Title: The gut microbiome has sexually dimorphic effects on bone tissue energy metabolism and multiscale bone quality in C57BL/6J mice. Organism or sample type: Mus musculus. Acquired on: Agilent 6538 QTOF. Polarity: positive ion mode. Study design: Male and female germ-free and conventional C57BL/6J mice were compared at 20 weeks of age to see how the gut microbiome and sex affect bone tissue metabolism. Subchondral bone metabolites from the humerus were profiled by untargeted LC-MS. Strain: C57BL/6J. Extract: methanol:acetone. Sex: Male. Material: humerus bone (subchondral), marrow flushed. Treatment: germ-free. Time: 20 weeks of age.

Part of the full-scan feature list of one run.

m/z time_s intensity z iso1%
328.860 1285 1.1e3 - -
267.153 1285 8.0e2 - -
217.103 1286 4.8e3 - -
288.918 1286 1.5e3 - -
124.036 1288 1.3e3 - -
108.077 1289 1.4e3 - -
132.099 1289 1.3e3 - -
289.119 1289 1.1e3 - -
116.102 1290 1.1e3 - -
217.097 1295 4.8e3 1 20
262.918 1297 1.2e3 - -
105.940 1297 8.2e2 - -
305.154 1299 1.8e3 - -
223.088 1299 1.0e3 - -
126.062 1300 8.6e2 - -
108.961 1301 1.2e3 - -
321.236 1301 8.0e2 - -
354.263 1301 8.0e2 - -
172.093 1303 1.3e3 - -
107.070 1303 1.1e3 - -
104.104 1304 9.7e2 - -
120.968 1304 9.0e2 - -
252.893 1305 1.4e3 - -
133.928 1305 8.7e2 - -
111.940 1307 1.7e3 - -
291.187 1307 1.1e3 - -
414.832 1307 8.7e2 - -
126.961 1308 2.3e3 - -
319.219 1308 1.0e3 - -
110.056 1311 9.2e2 - -
100.074 1312 1.6e3 - -
650.763 1314 1.4e3 - -
266.165 1314 6.9e2 - -
259.108 1315 1.4e3 - -
121.086 1315 1.1e3 - -
334.879 1319 2.4e3 - -
231.058 1319 1.7e3 - -
142.945 1319 1.7e3 - -
362.890 1320 4.6e3 - -
395.830 1320 1.9e3 - -
